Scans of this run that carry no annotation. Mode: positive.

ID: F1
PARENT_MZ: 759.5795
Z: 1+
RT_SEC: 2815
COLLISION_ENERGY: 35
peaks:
(443.328, 15)
(478.529, 39)
(479.290, 29)
(495.850, 21)
(496.475, 52)
(497.346, 24)
(502.250, 100)
(503.331, 57)
(631.073, 46)
(740.118, 18)

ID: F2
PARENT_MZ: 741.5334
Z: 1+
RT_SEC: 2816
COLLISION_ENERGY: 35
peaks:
(599.701, 16)
(600.479, 100)

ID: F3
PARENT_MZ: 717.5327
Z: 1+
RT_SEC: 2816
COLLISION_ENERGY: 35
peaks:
(576.340, 100)

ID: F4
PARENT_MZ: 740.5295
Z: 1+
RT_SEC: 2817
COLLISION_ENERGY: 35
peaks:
(599.366, 100)

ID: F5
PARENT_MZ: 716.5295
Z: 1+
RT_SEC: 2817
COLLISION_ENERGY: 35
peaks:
(575.420, 100)

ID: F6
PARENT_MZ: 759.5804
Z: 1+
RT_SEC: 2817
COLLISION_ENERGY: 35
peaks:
(232.224, 35)
(455.137, 33)
(478.230, 90)
(496.281, 72)
(497.419, 29)
(502.291, 100)
(503.229, 70)
(618.609, 30)
(619.255, 27)
(650.366, 27)

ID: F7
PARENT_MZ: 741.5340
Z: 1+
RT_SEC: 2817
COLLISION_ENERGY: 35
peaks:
(600.339, 100)

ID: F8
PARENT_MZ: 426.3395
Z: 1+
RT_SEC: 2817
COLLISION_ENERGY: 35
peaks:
(144.090, 100)
(366.227, 6)
(380.347, 10)
(408.364, 14)

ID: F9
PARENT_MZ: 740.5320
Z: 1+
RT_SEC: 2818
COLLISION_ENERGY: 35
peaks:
(599.368, 100)

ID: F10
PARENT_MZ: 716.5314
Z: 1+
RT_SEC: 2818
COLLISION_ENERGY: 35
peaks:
(575.370, 100)

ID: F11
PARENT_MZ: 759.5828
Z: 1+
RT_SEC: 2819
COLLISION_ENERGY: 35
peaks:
(471.873, 27)
(479.254, 16)
(496.696, 73)
(501.192, 11)
(502.296, 100)
(503.278, 10)
(520.340, 10)
(537.521, 9)
(575.514, 16)
(737.030, 11)

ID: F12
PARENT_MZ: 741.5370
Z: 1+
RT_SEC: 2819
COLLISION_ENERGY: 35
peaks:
(599.611, 34)
(600.441, 100)

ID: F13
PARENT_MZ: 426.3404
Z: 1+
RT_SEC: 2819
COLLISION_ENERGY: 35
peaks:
(144.118, 100)
(158.162, 5)
(366.286, 9)
(380.459, 8)
(408.402, 17)

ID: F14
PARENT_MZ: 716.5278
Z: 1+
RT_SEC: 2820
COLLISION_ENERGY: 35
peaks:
(575.438, 100)

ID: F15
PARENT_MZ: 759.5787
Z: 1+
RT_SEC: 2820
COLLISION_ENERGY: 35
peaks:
(329.159, 45)
(478.753, 36)
(496.411, 54)
(497.322, 21)
(502.269, 100)
(503.464, 34)
(575.561, 26)
(599.819, 35)
(697.947, 24)
(742.545, 49)

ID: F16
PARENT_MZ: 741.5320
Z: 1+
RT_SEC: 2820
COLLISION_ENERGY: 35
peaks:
(599.569, 13)
(600.432, 100)

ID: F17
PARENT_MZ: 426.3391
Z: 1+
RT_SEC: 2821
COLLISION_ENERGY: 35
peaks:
(144.134, 100)
(158.183, 4)
(366.275, 7)
(408.435, 13)

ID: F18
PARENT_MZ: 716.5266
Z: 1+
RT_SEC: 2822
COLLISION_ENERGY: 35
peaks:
(575.404, 100)

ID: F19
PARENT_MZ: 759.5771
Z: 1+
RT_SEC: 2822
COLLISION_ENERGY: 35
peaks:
(252.129, 40)
(281.220, 26)
(478.485, 30)
(481.402, 23)
(496.230, 100)
(497.162, 75)
(502.404, 69)
(503.332, 72)
(608.784, 34)
(741.649, 23)

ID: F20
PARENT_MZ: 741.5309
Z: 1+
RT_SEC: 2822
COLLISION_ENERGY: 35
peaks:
(600.342, 100)

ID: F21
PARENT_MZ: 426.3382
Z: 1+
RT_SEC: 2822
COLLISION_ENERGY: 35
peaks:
(144.048, 100)
(380.443, 7)
(408.309, 14)

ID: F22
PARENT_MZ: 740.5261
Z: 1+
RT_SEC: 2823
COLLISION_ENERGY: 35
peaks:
(599.358, 100)

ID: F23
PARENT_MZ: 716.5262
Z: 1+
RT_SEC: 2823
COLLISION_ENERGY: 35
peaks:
(575.400, 100)

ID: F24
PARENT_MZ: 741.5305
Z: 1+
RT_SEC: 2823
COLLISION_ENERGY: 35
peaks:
(599.524, 22)
(600.426, 100)

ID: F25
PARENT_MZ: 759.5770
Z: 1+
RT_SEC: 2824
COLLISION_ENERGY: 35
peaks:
(414.330, 13)
(478.372, 57)
(479.310, 17)
(496.184, 84)
(502.336, 100)
(503.403, 42)
(575.619, 14)
(615.359, 23)
(673.289, 49)
(741.153, 33)

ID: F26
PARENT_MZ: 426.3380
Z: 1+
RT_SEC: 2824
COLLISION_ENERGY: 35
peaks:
(143.143, 4)
(144.151, 100)
(380.438, 7)
(408.381, 17)

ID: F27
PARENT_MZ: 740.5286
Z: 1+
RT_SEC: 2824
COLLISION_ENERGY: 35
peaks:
(599.373, 100)

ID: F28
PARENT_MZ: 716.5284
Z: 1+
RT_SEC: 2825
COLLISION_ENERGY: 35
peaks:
(575.446, 100)

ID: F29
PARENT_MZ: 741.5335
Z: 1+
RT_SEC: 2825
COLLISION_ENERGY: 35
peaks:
(599.680, 21)
(600.476, 100)

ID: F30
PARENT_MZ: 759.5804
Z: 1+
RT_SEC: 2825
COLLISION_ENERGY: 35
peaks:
(478.487, 23)
(479.345, 39)
(496.431, 43)
(497.279, 34)
(502.338, 100)
(503.382, 23)
(599.756, 24)
(631.268, 18)
(735.231, 36)
(738.069, 46)

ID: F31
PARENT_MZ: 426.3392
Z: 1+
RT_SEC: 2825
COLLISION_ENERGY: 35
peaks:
(144.133, 100)
(158.164, 4)
(380.406, 8)
(408.326, 17)

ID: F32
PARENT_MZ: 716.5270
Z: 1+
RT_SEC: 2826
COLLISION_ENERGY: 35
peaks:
(575.429, 100)

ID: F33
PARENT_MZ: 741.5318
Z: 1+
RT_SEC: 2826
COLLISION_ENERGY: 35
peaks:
(599.515, 31)
(600.408, 100)

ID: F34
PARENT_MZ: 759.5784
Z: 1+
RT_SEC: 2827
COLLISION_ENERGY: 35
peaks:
(281.198, 55)
(431.351, 35)
(455.094, 34)
(478.442, 63)
(479.507, 32)
(496.406, 100)
(497.312, 56)
(503.156, 93)
(740.558, 23)
(741.470, 37)

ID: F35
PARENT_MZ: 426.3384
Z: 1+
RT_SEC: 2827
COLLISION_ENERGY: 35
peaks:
(130.078, 4)
(143.110, 7)
(144.070, 100)
(158.199, 6)
(380.405, 9)
(408.377, 23)

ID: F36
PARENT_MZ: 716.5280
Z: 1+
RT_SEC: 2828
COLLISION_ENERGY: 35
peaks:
(575.396, 100)

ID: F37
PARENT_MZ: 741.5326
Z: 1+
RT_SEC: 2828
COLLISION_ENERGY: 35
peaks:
(599.597, 28)
(600.466, 100)

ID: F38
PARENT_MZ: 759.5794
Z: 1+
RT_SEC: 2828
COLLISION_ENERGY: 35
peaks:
(423.245, 21)
(478.495, 68)
(479.473, 88)
(496.422, 100)
(501.310, 26)
(502.316, 87)
(503.302, 94)
(520.448, 43)
(554.009, 20)
(597.244, 40)

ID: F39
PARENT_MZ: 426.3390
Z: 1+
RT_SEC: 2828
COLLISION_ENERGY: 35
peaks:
(143.096, 8)
(144.175, 100)
(158.195, 5)
(380.375, 6)
(408.342, 20)

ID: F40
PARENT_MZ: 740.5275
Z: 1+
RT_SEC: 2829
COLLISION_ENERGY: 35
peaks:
(599.382, 100)

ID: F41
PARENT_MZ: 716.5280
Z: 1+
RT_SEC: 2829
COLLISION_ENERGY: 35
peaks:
(575.427, 100)

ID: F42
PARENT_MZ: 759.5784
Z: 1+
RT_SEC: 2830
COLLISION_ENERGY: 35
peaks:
(324.662, 16)
(478.410, 38)
(479.388, 39)
(496.311, 85)
(497.601, 56)
(500.127, 18)
(502.376, 100)
(503.451, 73)
(560.858, 18)
(575.429, 16)

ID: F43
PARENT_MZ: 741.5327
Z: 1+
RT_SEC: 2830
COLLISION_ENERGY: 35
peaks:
(599.584, 11)
(600.468, 100)

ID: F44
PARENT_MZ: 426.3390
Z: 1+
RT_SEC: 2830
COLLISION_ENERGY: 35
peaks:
(144.162, 100)
(380.439, 6)
(408.378, 14)

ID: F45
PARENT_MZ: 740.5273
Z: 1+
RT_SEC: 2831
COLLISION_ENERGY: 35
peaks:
(599.434, 100)

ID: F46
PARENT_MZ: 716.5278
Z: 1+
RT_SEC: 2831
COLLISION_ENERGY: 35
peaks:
(575.441, 100)

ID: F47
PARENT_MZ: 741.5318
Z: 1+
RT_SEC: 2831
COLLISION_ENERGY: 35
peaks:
(599.591, 20)
(600.422, 100)

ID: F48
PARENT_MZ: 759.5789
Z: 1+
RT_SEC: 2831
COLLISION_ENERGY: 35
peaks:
(478.139, 19)
(479.424, 29)
(496.376, 60)
(497.322, 55)
(502.328, 100)
(569.798, 24)
(575.517, 44)
(599.508, 36)
(715.231, 12)
(742.517, 13)

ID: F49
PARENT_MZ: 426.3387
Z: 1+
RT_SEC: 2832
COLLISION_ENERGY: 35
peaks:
(144.098, 100)
(380.390, 8)
(408.281, 17)

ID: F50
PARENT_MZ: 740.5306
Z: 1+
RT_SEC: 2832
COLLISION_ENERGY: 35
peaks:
(599.383, 100)

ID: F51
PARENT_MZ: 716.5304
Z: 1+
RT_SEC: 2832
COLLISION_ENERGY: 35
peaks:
(575.483, 100)

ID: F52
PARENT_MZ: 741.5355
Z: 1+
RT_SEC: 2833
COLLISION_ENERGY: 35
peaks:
(599.574, 20)
(600.422, 100)

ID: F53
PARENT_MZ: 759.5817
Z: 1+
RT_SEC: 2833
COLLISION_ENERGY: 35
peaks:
(478.402, 47)
(479.467, 33)
(496.435, 60)
(497.473, 100)
(502.312, 94)
(503.418, 38)
(504.401, 25)
(587.094, 29)
(599.247, 32)
(617.965, 93)

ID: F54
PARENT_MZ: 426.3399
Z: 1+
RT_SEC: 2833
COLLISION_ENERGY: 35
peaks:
(143.035, 6)
(144.097, 100)
(380.428, 6)
(408.390, 16)

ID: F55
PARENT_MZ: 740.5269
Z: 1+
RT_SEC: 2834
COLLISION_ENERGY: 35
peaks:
(599.373, 100)

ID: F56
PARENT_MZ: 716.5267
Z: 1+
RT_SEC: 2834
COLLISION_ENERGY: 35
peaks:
(575.412, 100)

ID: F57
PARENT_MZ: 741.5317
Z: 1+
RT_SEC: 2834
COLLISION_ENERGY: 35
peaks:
(599.618, 19)
(600.424, 100)

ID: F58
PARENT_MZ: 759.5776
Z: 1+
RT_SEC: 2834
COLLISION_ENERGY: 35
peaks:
(281.898, 19)
(288.253, 14)
(466.477, 10)
(478.409, 34)
(479.444, 49)
(496.192, 48)
(502.338, 100)
(503.301, 10)
(579.374, 17)
(669.523, 18)

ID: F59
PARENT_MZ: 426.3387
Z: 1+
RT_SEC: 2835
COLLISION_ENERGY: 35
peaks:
(144.063, 100)
(158.158, 4)
(380.435, 7)
(408.305, 12)

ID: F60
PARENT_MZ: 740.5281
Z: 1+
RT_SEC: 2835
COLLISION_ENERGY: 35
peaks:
(599.377, 100)

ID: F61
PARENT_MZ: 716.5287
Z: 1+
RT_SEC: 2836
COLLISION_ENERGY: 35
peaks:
(575.421, 100)

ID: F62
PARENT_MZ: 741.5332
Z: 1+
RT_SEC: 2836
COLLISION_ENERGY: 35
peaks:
(599.551, 23)
(600.491, 100)

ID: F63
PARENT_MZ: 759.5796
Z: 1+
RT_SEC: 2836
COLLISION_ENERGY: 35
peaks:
(479.494, 35)
(496.336, 100)
(497.243, 26)
(502.523, 70)
(503.370, 54)
(520.349, 32)
(575.929, 30)
(599.447, 20)
(735.192, 22)
(741.363, 47)

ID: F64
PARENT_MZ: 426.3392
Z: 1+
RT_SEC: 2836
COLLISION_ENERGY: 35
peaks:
(143.094, 6)
(144.188, 100)
(158.185, 4)
(380.332, 7)
(408.373, 15)

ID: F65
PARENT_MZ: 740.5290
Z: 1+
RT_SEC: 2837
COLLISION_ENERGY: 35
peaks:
(599.425, 100)

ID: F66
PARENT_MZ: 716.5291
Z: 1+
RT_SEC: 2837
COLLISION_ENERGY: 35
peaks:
(575.424, 100)

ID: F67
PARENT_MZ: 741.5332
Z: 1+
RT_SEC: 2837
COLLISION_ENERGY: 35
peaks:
(599.537, 21)
(600.495, 100)

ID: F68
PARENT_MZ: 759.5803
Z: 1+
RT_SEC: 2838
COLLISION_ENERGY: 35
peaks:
(281.136, 19)
(478.256, 29)
(479.437, 24)
(496.281, 37)
(497.446, 20)
(502.435, 100)
(503.411, 36)
(575.492, 31)
(599.680, 28)
(740.205, 28)

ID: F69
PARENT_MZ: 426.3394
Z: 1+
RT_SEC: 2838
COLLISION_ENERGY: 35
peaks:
(144.074, 100)
(158.157, 5)
(380.422, 9)
(408.335, 17)

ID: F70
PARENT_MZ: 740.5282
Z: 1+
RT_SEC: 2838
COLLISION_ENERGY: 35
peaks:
(599.399, 100)

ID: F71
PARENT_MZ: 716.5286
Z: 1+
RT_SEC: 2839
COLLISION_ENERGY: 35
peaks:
(575.414, 100)

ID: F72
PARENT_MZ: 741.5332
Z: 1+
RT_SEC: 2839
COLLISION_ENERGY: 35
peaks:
(599.728, 18)
(600.465, 100)

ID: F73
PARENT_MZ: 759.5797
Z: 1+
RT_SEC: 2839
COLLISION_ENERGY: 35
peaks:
(416.358, 25)
(478.440, 68)
(479.290, 29)
(480.535, 20)
(496.318, 100)
(497.343, 26)
(502.464, 55)
(503.281, 35)
(599.458, 33)
(618.787, 21)

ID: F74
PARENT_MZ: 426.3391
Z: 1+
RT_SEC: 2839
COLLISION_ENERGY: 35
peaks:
(144.113, 100)
(408.402, 17)

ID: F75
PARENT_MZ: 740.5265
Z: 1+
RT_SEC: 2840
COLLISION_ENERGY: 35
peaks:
(599.414, 100)

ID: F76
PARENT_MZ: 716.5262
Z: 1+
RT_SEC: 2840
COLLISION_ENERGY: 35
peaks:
(575.424, 100)

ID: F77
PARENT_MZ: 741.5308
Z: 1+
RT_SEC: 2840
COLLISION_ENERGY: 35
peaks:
(599.638, 27)
(600.446, 100)

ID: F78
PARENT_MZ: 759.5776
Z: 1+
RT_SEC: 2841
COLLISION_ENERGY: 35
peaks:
(262.142, 37)
(337.666, 32)
(455.418, 32)
(478.236, 88)
(496.274, 100)
(502.214, 73)
(503.240, 84)
(504.143, 28)
(599.351, 33)
(639.117, 32)

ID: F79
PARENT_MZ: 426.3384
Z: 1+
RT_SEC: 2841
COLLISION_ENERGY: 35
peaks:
(144.176, 100)
(158.203, 4)
(380.444, 6)
(408.355, 16)

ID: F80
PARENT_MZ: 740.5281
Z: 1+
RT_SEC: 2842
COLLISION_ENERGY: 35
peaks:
(599.404, 100)

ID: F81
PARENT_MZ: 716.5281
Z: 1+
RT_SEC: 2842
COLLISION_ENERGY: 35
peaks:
(575.391, 100)

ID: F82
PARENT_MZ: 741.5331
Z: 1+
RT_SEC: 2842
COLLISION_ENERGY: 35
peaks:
(599.869, 40)
(600.543, 100)

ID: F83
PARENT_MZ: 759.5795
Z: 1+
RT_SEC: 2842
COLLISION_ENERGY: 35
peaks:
(414.984, 17)
(478.433, 56)
(496.316, 100)
(497.280, 43)
(501.736, 17)
(502.357, 71)
(503.499, 88)
(575.465, 29)
(599.352, 20)
(742.990, 18)

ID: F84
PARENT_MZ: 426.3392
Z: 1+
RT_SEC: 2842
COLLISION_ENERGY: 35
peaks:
(143.134, 8)
(144.083, 100)
(158.143, 6)
(380.457, 10)
(408.366, 19)

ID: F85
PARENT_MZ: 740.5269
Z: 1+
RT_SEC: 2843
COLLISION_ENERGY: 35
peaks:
(599.414, 100)

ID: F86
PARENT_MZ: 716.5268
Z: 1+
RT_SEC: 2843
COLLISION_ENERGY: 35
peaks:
(575.414, 100)

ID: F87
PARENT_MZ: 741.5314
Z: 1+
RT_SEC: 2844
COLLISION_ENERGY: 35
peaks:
(599.600, 19)
(600.420, 100)

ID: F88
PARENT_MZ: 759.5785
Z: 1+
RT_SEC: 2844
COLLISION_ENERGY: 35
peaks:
(281.225, 27)
(424.201, 38)
(478.404, 68)
(479.565, 27)
(496.504, 100)
(497.421, 66)
(502.395, 41)
(503.594, 67)
(504.372, 29)
(750.473, 28)

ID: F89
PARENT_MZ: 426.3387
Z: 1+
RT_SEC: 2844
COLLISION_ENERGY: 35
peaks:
(143.107, 4)
(144.077, 100)
(380.385, 7)
(408.491, 17)

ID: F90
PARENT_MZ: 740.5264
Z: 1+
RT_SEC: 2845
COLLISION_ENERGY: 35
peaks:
(599.427, 100)

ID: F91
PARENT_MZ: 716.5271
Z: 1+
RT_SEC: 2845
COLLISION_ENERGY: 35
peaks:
(575.421, 100)

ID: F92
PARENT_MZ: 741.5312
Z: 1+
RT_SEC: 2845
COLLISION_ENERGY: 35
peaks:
(599.900, 64)
(600.512, 100)

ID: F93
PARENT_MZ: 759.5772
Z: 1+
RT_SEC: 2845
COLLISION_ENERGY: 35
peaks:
(455.301, 35)
(496.469, 49)
(501.346, 41)
(502.591, 100)
(503.415, 54)
(576.419, 75)
(597.864, 27)
(599.395, 42)
(715.477, 42)
(741.571, 48)

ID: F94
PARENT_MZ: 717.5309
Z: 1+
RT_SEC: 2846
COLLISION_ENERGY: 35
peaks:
(576.356, 100)

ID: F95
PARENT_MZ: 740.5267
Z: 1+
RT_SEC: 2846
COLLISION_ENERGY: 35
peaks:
(599.370, 100)

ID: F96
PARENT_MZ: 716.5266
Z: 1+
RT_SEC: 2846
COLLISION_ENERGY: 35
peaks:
(575.437, 100)

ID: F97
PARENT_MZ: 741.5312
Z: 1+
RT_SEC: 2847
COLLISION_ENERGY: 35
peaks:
(599.481, 33)
(600.465, 100)

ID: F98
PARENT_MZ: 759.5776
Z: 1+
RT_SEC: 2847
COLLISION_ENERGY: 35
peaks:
(440.914, 18)
(478.480, 21)
(479.411, 22)
(496.405, 28)
(502.383, 100)
(503.430, 20)
(521.417, 16)
(575.475, 18)
(599.601, 22)
(723.444, 17)

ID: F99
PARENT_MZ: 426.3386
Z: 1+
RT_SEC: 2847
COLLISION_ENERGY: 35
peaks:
(144.063, 100)
(380.399, 7)
(408.388, 18)

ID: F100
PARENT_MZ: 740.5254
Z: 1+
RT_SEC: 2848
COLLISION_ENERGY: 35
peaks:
(599.372, 100)

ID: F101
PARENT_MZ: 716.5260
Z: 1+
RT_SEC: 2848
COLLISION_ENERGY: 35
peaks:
(575.438, 100)

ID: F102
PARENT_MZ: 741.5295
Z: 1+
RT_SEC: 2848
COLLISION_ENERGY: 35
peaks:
(599.411, 15)
(600.390, 100)

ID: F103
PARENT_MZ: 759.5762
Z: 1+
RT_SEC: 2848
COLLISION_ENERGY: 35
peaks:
(281.157, 63)
(449.205, 39)
(478.578, 87)
(496.020, 88)
(497.384, 30)
(502.405, 30)
(503.418, 100)
(556.656, 31)
(596.165, 94)
(599.532, 91)

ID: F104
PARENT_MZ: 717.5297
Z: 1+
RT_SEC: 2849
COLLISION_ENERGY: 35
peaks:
(575.575, 17)
(576.424, 100)

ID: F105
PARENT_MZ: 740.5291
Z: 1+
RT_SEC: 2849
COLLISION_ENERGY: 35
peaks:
(599.409, 100)

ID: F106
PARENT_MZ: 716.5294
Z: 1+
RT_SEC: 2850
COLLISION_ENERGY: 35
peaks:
(575.433, 100)

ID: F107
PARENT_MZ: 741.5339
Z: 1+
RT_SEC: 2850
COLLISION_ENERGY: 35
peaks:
(599.602, 24)
(600.487, 100)

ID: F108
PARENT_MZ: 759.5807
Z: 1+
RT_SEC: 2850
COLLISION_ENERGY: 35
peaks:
(244.866, 17)
(478.326, 25)
(479.075, 21)
(496.356, 100)
(502.180, 25)
(503.273, 27)
(574.586, 24)
(599.431, 40)
(609.093, 20)
(672.346, 18)

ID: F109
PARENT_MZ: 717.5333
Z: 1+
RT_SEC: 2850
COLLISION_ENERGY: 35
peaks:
(575.628, 29)
(576.466, 100)

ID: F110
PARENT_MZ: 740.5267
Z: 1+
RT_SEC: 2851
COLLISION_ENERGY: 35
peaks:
(599.378, 100)

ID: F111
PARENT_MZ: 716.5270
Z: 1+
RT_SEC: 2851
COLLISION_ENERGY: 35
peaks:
(575.426, 100)

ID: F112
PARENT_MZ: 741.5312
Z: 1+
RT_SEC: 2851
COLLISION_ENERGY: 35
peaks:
(599.656, 19)
(600.483, 100)

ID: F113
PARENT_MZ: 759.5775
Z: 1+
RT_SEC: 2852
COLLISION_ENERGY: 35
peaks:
(455.312, 21)
(478.335, 27)
(479.430, 47)
(496.350, 100)
(497.513, 33)
(502.198, 45)
(503.389, 41)
(519.489, 27)
(599.307, 48)
(639.458, 30)

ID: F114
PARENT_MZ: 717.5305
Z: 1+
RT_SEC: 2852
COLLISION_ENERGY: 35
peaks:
(576.351, 100)

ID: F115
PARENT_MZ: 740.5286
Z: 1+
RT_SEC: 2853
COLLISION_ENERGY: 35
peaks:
(599.413, 100)

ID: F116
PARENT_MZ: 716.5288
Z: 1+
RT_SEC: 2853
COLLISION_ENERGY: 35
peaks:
(575.503, 100)

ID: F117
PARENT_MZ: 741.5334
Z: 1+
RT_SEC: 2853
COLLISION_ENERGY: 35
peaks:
(599.577, 16)
(600.420, 100)

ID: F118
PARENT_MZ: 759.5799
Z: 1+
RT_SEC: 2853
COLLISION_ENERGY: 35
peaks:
(280.966, 10)
(478.746, 36)
(496.381, 100)
(497.337, 34)
(502.585, 54)
(596.368, 8)
(599.573, 43)
(603.457, 10)
(619.341, 34)
(744.300, 22)

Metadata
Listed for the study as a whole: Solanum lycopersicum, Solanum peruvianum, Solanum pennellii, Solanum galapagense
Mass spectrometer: LTQ-FT (Thermo Fisher Scientific)
This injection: organism: Solanum habrochaites; cultivar: LA1777; tissue: fruit
Title: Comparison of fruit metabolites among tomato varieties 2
